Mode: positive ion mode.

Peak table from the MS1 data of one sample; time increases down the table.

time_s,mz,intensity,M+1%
242,564.354,1.7e4,-
242,935.565,1.5e4,131
242,565.549,1.4e4,-
242,570.530,1.4e4,-
242,700.935,1.3e4,-
242,570.930,1.1e4,-
242,564.153,1.1e4,-
242,556.343,8.8e3,-
242,272.933,8.2e3,-
242,564.927,7.7e3,-
242,708.177,7.4e3,-
242,571.130,7.3e3,-
242,573.730,6.4e3,-
242,567.327,4.1e3,-
242,576.366,4.2e4,-
242,715.947,3.7e4,125
242,717.186,3.5e4,117
242,577.960,2.9e4,-
242,716.702,2.4e4,-
242,576.965,2.1e4,-
242,578.952,1.8e4,-
242,706.932,1.6e4,102
242,573.952,1.4e4,-
242,711.944,1.1e4,-
242,568.356,9.5e3,-
242,578.155,8.9e3,-
242,574.931,8.8e3,-
242,708.660,7.1e3,-
242,570.329,6.4e3,-
242,937.213,6.0e3,122
242,581.134,5.9e3,-
243,578.351,4.3e4,-
243,578.755,3.8e4,-
243,718.686,2.4e4,-
243,950.239,2.2e4,114
243,573.160,2.2e4,-
243,948.584,2.2e4,156
243,579.545,2.0e4,-
243,574.353,1.3e4,-
243,573.363,1.3e4,-
243,575.353,1.1e4,-
243,951.894,1.0e4,107
243,719.916,8.2e3,-
243,579.932,7.4e3,-
243,711.688,7.2e3,122
243,721.422,7.1e3,-
243,719.668,6.9e3,80
243,579.134,6.6e3,-
243,583.532,5.2e3,-
243,728.197,3.8e4,121
243,726.953,3.7e4,134
243,586.767,3.7e4,-
243,585.775,2.9e4,-
243,729.689,2.7e4,-
243,963.262,2.6e4,154
243,587.759,2.4e4,-
243,728.948,2.4e4,-
243,582.957,2.3e4,-
243,581.968,2.2e4,-
243,729.437,2.1e4,100
243,964.914,2.0e4,168
243,588.139,1.6e4,51
243,588.541,1.5e4,-
243,579.331,1.5e4,41
243,722.942,1.4e4,-
243,966.902,1.3e4,-
243,599.945,1.2e4,-
243,575.149,1.2e4,-
243,586.962,9.8e3,-
243,730.923,8.0e3,-
243,588.737,8.0e3,-
243,592.336,7.1e3,-
243,584.736,6.4e3,-
243,788.615,5.8e3,-
243,953.863,5.5e3,-
243,595.569,4.5e4,-
243,739.205,4.2e4,114
243,594.579,3.8e4,-
243,597.147,3.0e4,-
243,596.566,2.9e4,-
243,591.762,2.8e4,62
243,979.591,2.7e4,134
243,591.961,2.4e4,-
243,590.972,2.2e4,-
243,591.560,2.2e4,-
243,597.346,1.9e4,-
243,595.768,1.8e4,-
243,583.958,1.5e4,-
243,599.150,1.2e4,-
243,734.208,1.1e4,-
243,600.144,1.1e4,-
243,596.744,1.0e4,-
243,592.540,1.0e4,-
243,580.555,1.0e4,-
243,499.803,1.0e4,-
243,730.675,9.4e3,78
243,601.144,9.2e3,-
243,968.551,8.9e3,-
243,498.808,8.8e3,-
243,732.172,6.6e3,104
243,732.426,6.5e3,-
243,737.963,4.5e4,127
243,977.937,2.9e4,160
243,740.445,2.5e4,84
243,596.946,2.3e4,40
243,590.772,2.3e4,-
243,599.779,2.2e4,-
243,599.375,1.9e4,-
243,608.752,1.6e4,-
243,983.224,1.4e4,-
243,741.187,1.3e4,-
243,741.929,1.2e4,-
243,597.545,1.1e4,-
243,981.244,1.1e4,147
243,743.431,9.0e3,-
243,983.562,8.9e3,-
243,742.180,8.3e3,-
243,745.464,8.1e3,-
243,602.146,6.1e3,-
244,600.570,4.0e4,-
244,605.368,3.6e4,-
244,750.962,3.3e4,-
244,992.613,3.3e4,167
244,749.720,3.2e4,-
244,599.579,3.1e4,-
244,994.266,3.0e4,143
244,751.949,2.9e4,-
244,606.151,2.3e4,-
244,600.771,2.3e4,-
244,996.246,1.8e4,-
244,996.584,1.6e4,-
244,506.976,1.6e4,-
244,606.352,1.5e4,-
244,605.552,1.4e4,-
244,506.150,1.4e4,83
244,601.345,1.4e4,47
244,608.951,1.3e4,-
244,754.183,1.3e4,68
244,998.233,1.3e4,-
244,752.689,1.3e4,99
244,993.950,1.2e4,-
244,607.951,1.2e4,-
244,609.947,1.1e4,-
244,608.380,4.1e4,-
244,614.756,3.3e4,-
244,514.479,2.8e4,-
244,513.654,2.7e4,-
244,613.376,2.7e4,-
244,612.382,2.4e4,-
244,609.169,2.2e4,-
244,515.141,2.1e4,-
244,610.152,1.8e4,-
244,754.440,1.6e4,-
244,615.157,1.6e4,-
244,515.307,1.6e4,-
244,510.651,1.6e4,-
244,594.772,1.6e4,-
244,765.187,1.6e4,78
244,765.445,1.5e4,-
244,510.815,1.5e4,-
244,503.310,1.4e4,-
244,763.944,1.4e4,-
244,616.756,1.4e4,-
244,614.354,1.3e4,-
244,506.317,1.3e4,-
244,752.939,1.2e4,-
244,763.688,1.1e4,113
244,618.180,4.2e4,54
244,617.976,2.7e4,-
244,614.553,2.3e4,59
244,622.185,2.2e4,-
244,520.168,2.1e4,-
244,513.489,2.0e4,89
244,766.975,1.9e4,-
244,514.314,1.9e4,122
244,603.574,1.8e4,-
244,511.644,1.7e4,-
244,626.562,1.6e4,-
244,618.958,1.6e4,-
244,617.758,1.5e4,-
244,517.503,1.2e4,-
244,615.354,1.1e4,-
245,773.713,4.2e4,-
245,626.984,4.2e4,-
245,520.990,4.1e4,-
245,622.980,4.0e4,-
245,521.654,3.8e4,94
245,521.822,3.8e4,-
245,520.822,3.4e4,105
245,773.966,3.3e4,-
245,623.359,3.1e4,46
245,518.153,2.8e4,-
245,527.673,2.3e4,-
245,524.667,2.2e4,-
245,623.758,2.2e4,-
245,632.564,2.1e4,-
245,630.989,2.1e4,-
245,625.785,2.0e4,-
245,517.988,2.0e4,-
245,776.450,1.9e4,-
245,518.985,1.9e4,-
245,521.326,1.7e4,-
245,615.974,1.7e4,-
245,625.558,1.7e4,-
245,635.165,1.6e4,-
245,774.951,1.5e4,-
245,623.957,1.4e4,-
245,777.975,1.3e4,-
245,517.326,1.2e4,-
245,231.907,8.0e3,-
245,528.161,4.6e4,90
245,784.722,4.4e4,-
245,772.221,4.0e4,33
245,783.978,3.7e4,87
245,528.988,3.7e4,-
245,525.492,3.0e4,-
245,529.987,2.9e4,-
245,525.323,2.7e4,109
245,632.162,2.7e4,47
245,522.654,2.6e4,-
245,527.508,2.6e4,-
245,787.203,2.3e4,-
245,634.366,2.3e4,-
245,635.367,2.0e4,-
245,520.654,2.0e4,-
245,529.657,1.8e4,-
245,619.381,1.7e4,-
245,642.971,1.7e4,-
245,627.761,1.6e4,-
245,785.957,1.6e4,-
245,526.657,1.4e4,-
245,632.764,1.4e4,-
245,532.829,4.3e4,42
245,795.728,4.3e4,-
245,532.664,3.9e4,71
245,534.841,3.7e4,62
245,537.324,3.4e4,63
245,535.014,3.3e4,-
245,533.658,3.2e4,-
245,640.971,3.1e4,-
245,629.994,2.8e4,-
245,639.794,2.8e4,-
245,635.991,2.7e4,-
245,532.012,2.5e4,-
245,788.984,1.7e4,-
245,797.954,1.4e4,-
246,805.994,4.4e4,-
246,792.994,4.3e4,50
246,544.169,4.3e4,-
246,806.727,4.1e4,-
246,644.591,3.8e4,-
246,543.340,3.6e4,-
246,537.161,3.5e4,-
246,643.802,3.4e4,-
246,641.185,3.1e4,-
246,638.799,3.0e4,-
246,809.213,2.9e4,68
246,641.373,2.8e4,-
246,809.472,2.6e4,-
246,647.606,2.6e4,-
246,627.985,2.3e4,-
246,798.214,2.2e4,-
246,651.978,2.1e4,-
246,636.790,2.1e4,-
246,539.171,2.0e4,-
246,652.980,1.8e4,-
246,651.779,1.8e4,-
246,651.393,1.7e4,-
246,645.372,1.6e4,-
246,641.570,1.6e4,-
246,547.813,1.4e4,-
246,815.011,4.5e4,-
246,817.735,4.4e4,-
246,658.783,4.1e4,-
246,542.019,3.7e4,96
246,653.397,3.5e4,-
246,544.496,3.3e4,101
246,541.165,3.1e4,-
246,540.000,3.1e4,-
246,660.983,3.1e4,-
246,542.519,2.8e4,-
246,539.516,2.8e4,-
246,650.177,2.7e4,-
246,642.193,2.7e4,-
246,546.521,2.6e4,-
246,653.179,2.6e4,-
246,550.839,2.2e4,-
246,810.994,2.1e4,100
246,807.972,1.9e4,-
246,636.993,1.9e4,-
246,661.584,1.7e4,-
246,652.407,4.5e4,-
246,558.843,4.5e4,123
246,551.507,4.2e4,-
246,658.201,3.9e4,-
246,662.206,3.7e4,-
246,658.583,3.4e4,-
246,817.989,3.4e4,-
246,548.163,3.3e4,73
246,551.666,3.2e4,56
246,549.347,3.2e4,-
246,649.978,3.1e4,-
246,658.983,3.1e4,-
246,665.217,3.0e4,-
246,548.332,2.8e4,-
246,820.476,2.7e4,-
246,669.588,2.6e4,65
246,660.785,2.5e4,-
246,547.170,2.3e4,-
246,561.824,2.3e4,-
246,658.384,2.2e4,-
246,660.586,2.2e4,-
246,831.480,2.1e4,-
246,552.818,2.0e4,-
246,553.169,2.0e4,-
246,661.784,1.9e4,-
246,669.387,1.9e4,-
246,818.978,1.7e4,-
246,556.321,1.6e4,-
246,555.317,1.5e4,-
247,826.012,4.4e4,-
247,667.007,3.9e4,-
247,561.353,3.8e4,-
247,667.387,3.7e4,-
247,661.206,3.7e4,-
247,670.015,3.5e4,-
247,667.789,3.4e4,54
247,828.994,3.2e4,-
247,674.022,3.0e4,-
247,675.018,2.6e4,-
247,566.324,2.3e4,-
247,556.024,2.3e4,-
247,831.226,2.3e4,90
247,654.600,2.2e4,-
247,829.986,2.1e4,-
247,560.824,1.8e4,-
247,563.323,1.6e4,-
247,671.389,1.6e4,-
247,837.021,4.4e4,-
247,566.845,3.9e4,-
247,568.854,3.9e4,-
247,839.749,3.6e4,51
247,676.395,3.6e4,-
247,560.171,3.0e4,72
247,676.590,2.8e4,-
247,671.209,2.8e4,-
247,678.592,2.7e4,-
247,839.502,2.6e4,125
247,659.800,2.6e4,-
247,842.234,2.6e4,-
247,679.595,2.4e4,-
247,567.327,2.1e4,-
247,670.790,2.0e4,68
247,568.327,1.8e4,-
247,677.793,1.7e4,-
247,569.347,4.7e4,140
247,848.023,4.4e4,157
247,571.365,4.3e4,110
247,850.753,4.1e4,-
247,678.823,3.7e4,-
247,570.181,3.6e4,89
247,573.844,3.5e4,-
247,568.532,3.4e4,105
247,577.333,2.7e4,-
247,685.396,2.6e4,-
247,684.994,2.4e4,-
247,688.819,2.3e4,-
247,574.828,2.1e4,-
247,855.519,1.9e4,-
248,576.037,4.6e4,-
248,860.273,4.3e4,137
248,848.774,3.8e4,142
248,861.760,3.7e4,-
248,583.836,2.9e4,-
248,685.200,2.9e4,-
248,691.637,2.8e4,-
248,591.838,2.7e4,-
248,692.627,2.6e4,-
248,584.835,2.5e4,72
248,581.835,2.0e4,-
248,695.405,1.9e4,-
248,581.516,4.2e4,-
248,871.280,4.1e4,148
248,583.195,4.0e4,-
248,859.036,4.0e4,-
248,870.039,3.8e4,162
248,702.226,3.5e4,-
248,582.187,3.2e4,100
248,702.809,2.9e4,-
248,701.427,2.8e4,-
248,873.021,2.7e4,-
248,576.522,2.5e4,-
248,700.440,2.4e4,-
248,702.411,2.2e4,-
248,589.337,2.1e4,-
248,582.540,1.6e4,-
248,584.025,4.1e4,123
248,587.545,4.1e4,-
248,595.847,4.0e4,58
248,585.024,3.6e4,-
